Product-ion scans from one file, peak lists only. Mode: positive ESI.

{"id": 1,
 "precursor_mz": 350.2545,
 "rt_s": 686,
 "peak_mz": [56.0492, 77.0416, 87.0622, 105.0727, 107.0520, 109.0312, 115.0935, 133.1039, 135.0832, 143.0884, 171.1198],
 "intensity": [7, 4, 6, 39, 8, 15, 23, 100, 18, 26, 38]}

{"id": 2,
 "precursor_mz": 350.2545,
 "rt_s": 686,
 "peak_mz": [56.0492, 75.0260, 87.0620, 91.0208, 105.0727, 107.0520, 109.0312, 115.0935, 133.1040, 135.0833, 143.0884, 156.1198, 171.1198],
 "intensity": [8, 4, 10, 4, 46, 8, 13, 41, 100, 16, 31, 5, 47]}

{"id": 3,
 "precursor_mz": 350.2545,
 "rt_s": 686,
 "peak_mz": [56.0492, 87.0622, 91.0207, 94.0061, 105.0726, 107.0521, 109.0312, 115.0934, 133.1040, 135.0833, 143.0884, 146.8083, 171.1198, 221.1268, 257.8799, 274.2411],
 "intensity": [10, 4, 4, 3, 39, 7, 12, 26, 100, 15, 26, 3, 35, 4, 3, 3]}

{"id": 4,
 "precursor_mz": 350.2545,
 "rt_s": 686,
 "peak_mz": [56.0494, 77.0415, 87.0620, 105.0727, 107.0520, 109.0311, 115.0934, 121.0670, 133.1039, 135.0832, 143.0883, 171.1198],
 "intensity": [7, 5, 6, 39, 7, 16, 23, 3, 100, 17, 25, 41]}

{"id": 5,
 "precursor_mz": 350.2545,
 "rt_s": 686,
 "peak_mz": [56.0492, 74.0862, 84.0803, 87.0624, 89.0588, 105.0726, 107.0519, 109.0311, 115.0934, 133.1039, 135.0832, 143.0882, 171.1196],
 "intensity": [8, 4, 4, 6, 4, 55, 9, 14, 25, 100, 24, 28, 43]}

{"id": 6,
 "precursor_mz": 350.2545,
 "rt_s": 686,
 "peak_mz": [56.0493, 87.0623, 105.0727, 107.0519, 109.0312, 115.0935, 133.1040, 135.0834, 143.0884, 156.1205, 171.1198],
 "intensity": [7, 6, 39, 8, 13, 24, 100, 16, 26, 4, 41]}

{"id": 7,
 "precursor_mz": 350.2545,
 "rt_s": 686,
 "peak_mz": [56.0492, 87.0620, 91.0204, 105.0727, 107.0521, 109.0312, 115.0935, 133.1040, 135.0832, 143.0885, 156.1198, 171.1199],
 "intensity": [11, 6, 4, 43, 5, 15, 27, 100, 22, 27, 4, 48]}

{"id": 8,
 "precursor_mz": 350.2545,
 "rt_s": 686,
 "peak_mz": [56.0491, 87.0621, 91.0204, 97.9405, 105.0726, 107.0517, 109.0312, 115.0934, 117.0726, 133.1039, 135.0832, 143.0883, 171.1196, 286.8210],
 "intensity": [12, 15, 5, 3, 45, 10, 12, 61, 4, 100, 18, 33, 46, 3]}

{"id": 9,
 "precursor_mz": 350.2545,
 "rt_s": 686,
 "peak_mz": [56.0493, 87.0623, 91.0208, 105.0727, 107.0519, 109.0312, 115.0934, 133.1040, 135.0833, 143.0883, 156.1205, 171.1198, 211.1616],
 "intensity": [7, 6, 4, 42, 5, 14, 28, 100, 21, 29, 5, 44, 3]}

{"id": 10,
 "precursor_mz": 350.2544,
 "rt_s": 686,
 "peak_mz": [56.0492, 87.0621, 105.0726, 107.0519, 109.0312, 115.0934, 133.1039, 135.0832, 143.0883, 156.1203, 171.1197],
 "intensity": [7, 7, 37, 9, 13, 27, 100, 18, 28, 4, 43]}

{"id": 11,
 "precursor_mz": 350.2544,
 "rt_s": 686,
 "peak_mz": [56.0492, 77.0415, 87.0621, 91.0207, 105.0726, 107.0519, 109.0312, 115.0934, 117.0730, 133.1040, 135.0832, 143.0885, 156.1204, 171.1198],
 "intensity": [9, 4, 12, 5, 42, 8, 20, 56, 4, 100, 25, 28, 4, 52]}

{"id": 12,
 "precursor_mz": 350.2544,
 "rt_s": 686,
 "peak_mz": [56.0492, 87.0619, 91.0208, 105.0726, 107.0517, 109.0312, 115.0934, 133.1039, 135.0831, 143.0883, 156.1196, 171.1196],
 "intensity": [6, 6, 4, 43, 7, 15, 28, 100, 17, 28, 4, 40]}

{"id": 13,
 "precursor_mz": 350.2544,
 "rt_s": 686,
 "peak_mz": [56.0493, 87.0623, 105.0727, 107.0519, 109.0312, 115.0935, 133.1040, 135.0832, 143.0884, 156.1201, 171.1198],
 "intensity": [8, 6, 40, 7, 15, 28, 100, 21, 28, 4, 40]}

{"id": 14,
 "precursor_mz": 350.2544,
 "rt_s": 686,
 "peak_mz": [56.0492, 77.0415, 87.0622, 105.0727, 107.0521, 109.0311, 115.0934, 133.1039, 135.0832, 143.0884, 171.1197],
 "intensity": [7, 3, 5, 40, 8, 14, 25, 100, 20, 28, 40]}

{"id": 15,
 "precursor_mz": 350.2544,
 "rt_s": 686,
 "peak_mz": [56.0493, 87.0625, 105.0727, 107.0519, 109.0312, 115.0935, 121.0682, 133.1040, 135.0833, 143.0884, 156.1207, 171.1198],
 "intensity": [11, 6, 40, 7, 12, 22, 3, 100, 19, 30, 4, 44]}

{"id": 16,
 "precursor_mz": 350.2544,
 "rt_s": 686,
 "peak_mz": [56.0492, 87.0621, 91.0210, 105.0726, 107.0520, 109.0311, 115.0934, 133.1039, 134.0981, 135.0832, 143.0883, 156.1203, 171.1197],
 "intensity": [9, 10, 5, 46, 7, 15, 45, 100, 3, 18, 30, 3, 41]}

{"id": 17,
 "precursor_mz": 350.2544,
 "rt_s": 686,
 "peak_mz": [56.0492, 77.0413, 87.0624, 91.0206, 105.0726, 107.0520, 109.0311, 115.0935, 133.1039, 135.0833, 143.0884, 156.1191, 171.1198],
 "intensity": [8, 4, 6, 3, 39, 8, 13, 26, 100, 23, 32, 4, 44]}

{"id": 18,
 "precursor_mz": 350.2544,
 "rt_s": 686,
 "peak_mz": [56.0492, 77.0415, 87.0621, 91.0206, 105.0726, 107.0519, 109.0312, 115.0934, 117.0722, 133.1039, 135.0832, 143.0884, 156.1210, 171.1197],
 "intensity": [10, 4, 12, 4, 43, 8, 15, 48, 3, 100, 19, 32, 4, 46]}

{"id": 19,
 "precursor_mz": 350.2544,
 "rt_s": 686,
 "peak_mz": [56.0492, 87.0622, 91.0207, 105.0727, 107.0518, 109.0313, 115.0934, 133.1040, 135.0832, 143.0883, 156.1203, 171.1199],
 "intensity": [7, 5, 3, 43, 7, 14, 26, 100, 18, 25, 3, 43]}

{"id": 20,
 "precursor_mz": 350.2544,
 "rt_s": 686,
 "peak_mz": [56.0492, 87.0621, 105.0727, 107.0515, 109.0311, 115.0934, 133.1039, 135.0832, 143.0883, 156.1205, 171.1197],
 "intensity": [6, 5, 38, 6, 14, 22, 100, 16, 24, 3, 38]}

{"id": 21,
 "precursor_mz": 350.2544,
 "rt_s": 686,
 "peak_mz": [56.0492, 87.0620, 93.0356, 105.0726, 107.0521, 109.0313, 115.0935, 127.9981, 133.1041, 135.0833, 143.0885, 156.1197, 171.1199],
 "intensity": [11, 4, 3, 42, 7, 9, 19, 3, 100, 17, 27, 4, 42]}

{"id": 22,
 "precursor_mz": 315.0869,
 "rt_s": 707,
 "peak_mz": [315.0867],
 "intensity": [100]}

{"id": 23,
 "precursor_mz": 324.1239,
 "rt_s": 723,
 "peak_mz": [324.1241],
 "intensity": [100]}

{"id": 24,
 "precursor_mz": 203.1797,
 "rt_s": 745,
 "peak_mz": [203.1797],
 "intensity": [100]}

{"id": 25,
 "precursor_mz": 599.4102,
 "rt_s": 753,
 "peak_mz": [599.4095],
 "intensity": [100]}

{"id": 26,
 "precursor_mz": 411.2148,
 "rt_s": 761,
 "peak_mz": [63.2006, 67.6932, 74.2731, 83.7461, 94.4819, 101.6628, 119.2353, 129.9811, 149.6700, 149.6907, 173.5388, 179.0189, 411.2140],
 "intensity": [6, 5, 6, 5, 6, 5, 5, 4, 6, 11, 12, 5, 100]}

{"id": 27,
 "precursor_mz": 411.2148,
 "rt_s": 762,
 "peak_mz": [62.0041, 69.6908, 103.6640, 173.5421, 188.1241, 411.2143],
 "intensity": [5, 5, 4, 8, 5, 100]}

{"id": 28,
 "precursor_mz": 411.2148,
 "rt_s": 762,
 "peak_mz": [106.0202, 127.9316, 290.8211, 309.0342, 411.2142],
 "intensity": [5, 5, 5, 6, 100]}

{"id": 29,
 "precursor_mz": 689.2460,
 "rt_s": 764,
 "peak_mz": [429.1929, 457.1850, 473.1827, 501.1771, 502.1819, 527.1504, 530.2531, 539.1926, 540.1934, 557.2388, 558.2469, 574.2411, 585.2360, 586.2431, 601.2247, 602.2375, 615.2488, 643.2407],
 "intensity": [21, 7, 22, 31, 7, 7, 14, 16, 8, 22, 36, 9, 48, 9, 7, 100, 8, 24]}

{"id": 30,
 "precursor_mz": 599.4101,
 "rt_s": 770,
 "peak_mz": [599.4102],
 "intensity": [100]}

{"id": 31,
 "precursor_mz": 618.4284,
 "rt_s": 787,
 "peak_mz": [81.0695, 83.0852, 95.0853, 105.0699, 107.0851, 119.0850, 121.1011, 131.0845, 133.1008, 145.1008, 157.1012, 159.1160, 171.1168, 173.0962, 181.1223, 185.1322, 197.1319, 233.1541],
 "intensity": [68, 80, 74, 54, 92, 100, 66, 41, 93, 91, 82, 52, 49, 49, 67, 46, 61, 53]}

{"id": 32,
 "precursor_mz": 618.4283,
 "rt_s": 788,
 "peak_mz": [618.4285],
 "intensity": [100]}

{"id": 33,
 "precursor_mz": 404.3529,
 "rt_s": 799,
 "peak_mz": [404.3529],
 "intensity": [100]}

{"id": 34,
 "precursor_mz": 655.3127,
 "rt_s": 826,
 "peak_mz": [412.1654, 435.2519, 436.2600, 448.2605, 463.2131, 477.2294, 559.2696, 561.2868, 563.2662, 564.2737, 577.2768, 578.2887, 591.2748, 593.3130, 605.2772, 619.2915, 637.3022, 640.2848],
 "intensity": [11, 14, 22, 18, 12, 12, 32, 88, 41, 100, 19, 23, 19, 36, 24, 81, 39, 12]}

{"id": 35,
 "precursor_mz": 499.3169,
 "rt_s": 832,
 "peak_mz": [499.3168],
 "intensity": [100]}

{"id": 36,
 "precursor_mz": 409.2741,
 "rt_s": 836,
 "peak_mz": [409.2740],
 "intensity": [100]}

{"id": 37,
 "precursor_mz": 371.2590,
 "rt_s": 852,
 "peak_mz": [371.2591],
 "intensity": [100]}

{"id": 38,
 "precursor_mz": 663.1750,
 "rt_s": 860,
 "peak_mz": [139.9878, 144.9821, 146.9802, 537.5354, 606.2479, 607.2551, 608.2581, 609.2612, 629.2371, 630.2403, 655.3121],
 "intensity": [5, 11, 5, 3, 6, 100, 40, 9, 13, 5, 4]}

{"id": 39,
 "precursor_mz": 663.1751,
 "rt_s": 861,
 "peak_mz": [473.0922, 475.1418, 501.1219, 502.1299, 503.1367, 518.1556, 529.1199, 530.1229, 531.1310, 543.1316, 546.1544, 547.1624, 575.1578, 603.1531, 606.1407],
 "intensity": [4, 50, 7, 6, 31, 3, 4, 14, 8, 4, 12, 6, 21, 100, 3]}

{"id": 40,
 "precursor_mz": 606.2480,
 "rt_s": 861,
 "peak_mz": [441.1683, 473.1974, 474.2052, 475.2131, 501.2270, 505.2243, 519.2344, 531.2032, 533.2186, 546.2256, 547.2342, 563.2294, 574.2206, 591.2247, 606.2476],
 "intensity": [3, 42, 12, 7, 4, 4, 5, 4, 12, 9, 100, 5, 4, 4, 15]}

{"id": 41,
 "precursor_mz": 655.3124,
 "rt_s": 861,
 "peak_mz": [463.2136, 477.2289, 520.2839, 533.2597, 559.2700, 561.2870, 563.2664, 564.2738, 577.2804, 578.2897, 580.2640, 591.2751, 593.3135, 605.2762, 608.2586, 619.2919, 637.3030, 640.2844],
 "intensity": [11, 16, 11, 9, 33, 80, 43, 100, 15, 19, 11, 16, 33, 20, 9, 75, 31, 10]}

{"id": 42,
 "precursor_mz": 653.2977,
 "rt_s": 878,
 "peak_mz": [102.9787, 279.1515, 287.9718, 375.1013, 483.2371, 523.2703, 533.2548, 551.2656, 565.2804, 575.2615, 579.2623, 583.2921, 593.2755, 610.2746, 611.2875, 621.2730, 625.3024, 653.3010],
 "intensity": [6, 8, 6, 6, 9, 52, 11, 98, 32, 21, 73, 100, 21, 8, 73, 10, 10, 12]}

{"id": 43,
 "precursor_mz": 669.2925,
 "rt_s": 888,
 "peak_mz": [253.1696, 508.2108, 511.2693, 521.2524, 539.2653, 543.2965, 549.2489, 555.2966, 556.2717, 567.2604, 571.2905, 577.2452, 581.2662, 584.2631, 595.2567, 599.2868, 609.2714, 627.2821],
 "intensity": [5, 10, 9, 4, 29, 25, 7, 3, 3, 22, 17, 8, 18, 5, 7, 38, 100, 21]}

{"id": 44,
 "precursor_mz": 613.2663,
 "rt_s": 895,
 "peak_mz": [424.2266, 425.1983, 439.2130, 440.2216, 483.2385, 484.2467, 496.2457, 497.2224, 512.2429, 527.2656, 537.2496, 569.2767, 570.2480, 571.2559],
 "intensity": [3, 4, 4, 8, 9, 7, 4, 4, 7, 22, 4, 10, 22, 100]}

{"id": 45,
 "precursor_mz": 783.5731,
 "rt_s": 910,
 "peak_mz": [782.5696, 783.5729],
 "intensity": [100, 44]}

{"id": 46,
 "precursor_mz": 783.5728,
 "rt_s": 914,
 "peak_mz": [86.0960, 124.9994, 184.0732, 185.0766],
 "intensity": [9, 5, 100, 12]}

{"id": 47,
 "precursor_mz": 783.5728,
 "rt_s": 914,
 "peak_mz": [86.0960, 124.9994, 184.0732, 185.0766],
 "intensity": [11, 5, 100, 12]}

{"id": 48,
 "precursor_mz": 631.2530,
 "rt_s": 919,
 "peak_mz": [99.0351, 100.0689, 215.0070, 499.2072, 509.2332, 522.1970, 533.2574, 537.2263, 540.2109, 555.2368, 565.0618, 572.2357, 581.2159, 585.5312, 587.2632, 631.2542],
 "intensity": [5, 4, 4, 4, 5, 5, 11, 68, 6, 27, 5, 13, 100, 5, 20, 22]}

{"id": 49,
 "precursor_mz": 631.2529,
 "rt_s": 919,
 "peak_mz": [491.2434, 509.2298, 511.2486, 533.2542, 537.2257, 540.2148, 543.2729, 553.2208, 555.2370, 558.2214, 569.2554, 571.2308, 572.2382, 581.2159, 587.2632, 613.2441, 631.2518],
 "intensity": [4, 6, 7, 8, 61, 5, 7, 3, 34, 4, 4, 7, 14, 100, 20, 8, 17]}

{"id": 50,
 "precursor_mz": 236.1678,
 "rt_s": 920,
 "peak_mz": [235.1693, 236.1678],
 "intensity": [8, 100]}

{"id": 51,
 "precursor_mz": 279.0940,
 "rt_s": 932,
 "peak_mz": [279.0941],
 "intensity": [100]}

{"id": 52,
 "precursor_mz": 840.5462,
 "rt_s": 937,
 "peak_mz": [103.9556, 121.9661, 139.9878, 144.9821, 146.9803, 162.0761, 609.2711, 610.2742, 611.2770, 631.2530, 632.2563, 651.2815, 652.2847, 653.2882, 673.2634, 674.2667, 780.5537, 781.5574],
 "intensity": [8, 6, 7, 41, 19, 6, 100, 38, 8, 13, 4, 51, 21, 5, 41, 17, 9, 4]}

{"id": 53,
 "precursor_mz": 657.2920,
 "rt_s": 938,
 "peak_mz": [103.9556, 105.9538, 121.9661, 123.9643, 139.9878, 144.9820, 146.9802, 162.0760, 608.2629, 609.2708, 610.2738, 611.2768, 631.2527, 632.2559, 651.2812, 657.2917],
 "intensity": [8, 4, 7, 3, 6, 42, 19, 6, 4, 100, 39, 9, 13, 5, 4, 5]}

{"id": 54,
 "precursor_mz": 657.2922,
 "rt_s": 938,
 "peak_mz": [450.2025, 457.2362, 483.2696, 497.2565, 510.2628, 511.2710, 517.2571, 525.2836, 526.2914, 527.2646, 536.2546, 538.2563, 541.2814, 551.2637, 553.2806, 571.2925, 613.3021, 615.2858],
 "intensity": [14, 56, 14, 13, 58, 35, 32, 84, 45, 15, 18, 23, 30, 14, 100, 13, 16, 13]}

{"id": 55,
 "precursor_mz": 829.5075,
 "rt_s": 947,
 "peak_mz": [325.0039, 333.2040, 519.2929, 535.2858, 551.2819, 552.8655, 728.8044, 731.4283, 743.4285, 829.5082],
 "intensity": [7, 19, 76, 12, 32, 7, 8, 7, 12, 100]}

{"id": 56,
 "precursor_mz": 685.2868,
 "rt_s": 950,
 "peak_mz": [321.2508, 411.2176, 494.2679, 510.2637, 511.2713, 512.2781, 525.2856, 526.2911, 537.2828, 538.2575, 539.2656, 553.2788, 554.2874, 581.2738, 583.2486, 598.2773, 613.3016, 641.2964],
 "intensity": [5, 12, 9, 19, 28, 100, 9, 17, 8, 16, 23, 22, 34, 23, 6, 11, 9, 6]}

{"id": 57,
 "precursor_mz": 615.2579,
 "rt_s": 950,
 "peak_mz": [510.2026, 539.2411],
 "intensity": [5, 100]}

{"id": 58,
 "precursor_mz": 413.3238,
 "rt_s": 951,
 "peak_mz": [70.9928, 173.5225, 173.5419, 202.8106, 413.3239],
 "intensity": [1, 5, 5, 1, 100]}

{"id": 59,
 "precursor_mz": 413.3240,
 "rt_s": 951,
 "peak_mz": [54.1072, 64.6257, 72.3619, 173.5216, 173.5406, 208.5774, 413.3244],
 "intensity": [1, 1, 1, 5, 8, 1, 100]}

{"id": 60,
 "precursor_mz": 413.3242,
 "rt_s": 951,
 "peak_mz": [66.9646, 121.3246, 173.5230, 173.5419, 238.1476, 381.4850, 413.3245],
 "intensity": [1, 1, 5, 6, 1, 1, 100]}

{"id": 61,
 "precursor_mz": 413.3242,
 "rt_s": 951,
 "peak_mz": [58.3698, 68.5223, 76.8791, 118.2784, 149.6877, 173.5272, 173.5411, 211.4388, 214.6309, 413.3248],
 "intensity": [1, 1, 1, 2, 3, 2, 2, 2, 2, 100]}

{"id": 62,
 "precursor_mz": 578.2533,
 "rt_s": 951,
 "peak_mz": [143.8690, 173.9039, 346.0334, 397.8845],
 "intensity": [92, 82, 100, 90]}

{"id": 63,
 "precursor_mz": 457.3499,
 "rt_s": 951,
 "peak_mz": [75.1079, 145.8263, 261.1298, 388.8661, 457.3499],
 "intensity": [1, 1, 1, 1, 100]}

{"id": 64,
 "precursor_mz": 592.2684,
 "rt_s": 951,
 "peak_mz": [459.2182, 460.2222, 461.2313, 491.2456, 492.2525, 504.2484, 505.2284, 517.2236, 519.2374, 532.2435, 533.2543, 577.2428, 592.2668],
 "intensity": [98, 20, 13, 10, 6, 5, 5, 8, 27, 18, 100, 7, 60]}

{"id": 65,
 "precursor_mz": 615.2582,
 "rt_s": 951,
 "peak_mz": [510.2031, 539.2408],
 "intensity": [5, 100]}

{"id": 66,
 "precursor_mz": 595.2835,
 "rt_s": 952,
 "peak_mz": [449.2265, 462.2343, 463.2405, 475.2407, 507.2336, 533.2574, 534.2581, 535.2618, 535.3555, 566.2403, 577.2681, 595.2827],
 "intensity": [1, 4, 2, 1, 2, 3, 5, 44, 1, 1, 1, 100]}

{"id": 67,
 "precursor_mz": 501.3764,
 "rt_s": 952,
 "peak_mz": [291.0823, 304.6770, 501.3761],
 "intensity": [1, 1, 100]}

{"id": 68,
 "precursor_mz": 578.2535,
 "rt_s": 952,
 "peak_mz": [236.7776, 259.7413, 269.0890, 500.8141],
 "intensity": [92, 91, 100, 92]}

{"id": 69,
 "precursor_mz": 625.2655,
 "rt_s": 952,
 "peak_mz": [420.2314, 460.2232, 475.2152, 477.2282, 492.2489, 503.2372, 505.2216, 519.2385, 521.2241, 533.2181, 535.2336, 536.2413, 547.2335, 549.2497, 565.2448, 575.2277, 593.2393, 607.2557],
 "intensity": [21, 9, 17, 35, 11, 9, 12, 98, 27, 21, 100, 11, 43, 48, 25, 19, 80, 16]}

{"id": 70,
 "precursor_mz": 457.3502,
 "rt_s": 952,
 "peak_mz": [261.1292, 295.8712, 457.3501],
 "intensity": [1, 1, 100]}

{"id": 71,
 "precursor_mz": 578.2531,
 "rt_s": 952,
 "peak_mz": [85.8224, 87.4384, 88.4300, 92.5040, 101.6191, 110.6565, 129.2876, 173.5327, 296.2509],
 "intensity": [7, 9, 9, 8, 7, 7, 8, 100, 8]}

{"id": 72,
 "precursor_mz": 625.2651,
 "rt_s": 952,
 "peak_mz": [420.2329, 460.2264, 475.2140, 477.2277, 492.2510, 519.2392, 521.2291, 533.2162, 535.2346, 536.2458, 537.2496, 547.2338, 549.2512, 565.2443, 575.2276, 593.2405, 607.2524, 625.2712],
 "intensity": [26, 15, 18, 49, 18, 100, 19, 24, 93, 15, 32, 32, 37, 27, 23, 81, 20, 18]}

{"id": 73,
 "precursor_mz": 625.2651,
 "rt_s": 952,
 "peak_mz": [420.2310, 460.2245, 475.2135, 477.2283, 503.2362, 505.2205, 519.2383, 521.2241, 533.2193, 535.2336, 536.2424, 537.2493, 547.2337, 549.2493, 565.2456, 575.2274, 593.2394, 607.2542],
 "intensity": [19, 11, 14, 24, 9, 13, 98, 23, 19, 100, 9, 13, 42, 48, 28, 20, 86, 16]}

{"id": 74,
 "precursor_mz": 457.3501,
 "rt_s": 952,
 "peak_mz": [173.5211, 173.5395, 261.1309, 457.3502],
 "intensity": [1, 3, 1, 100]}
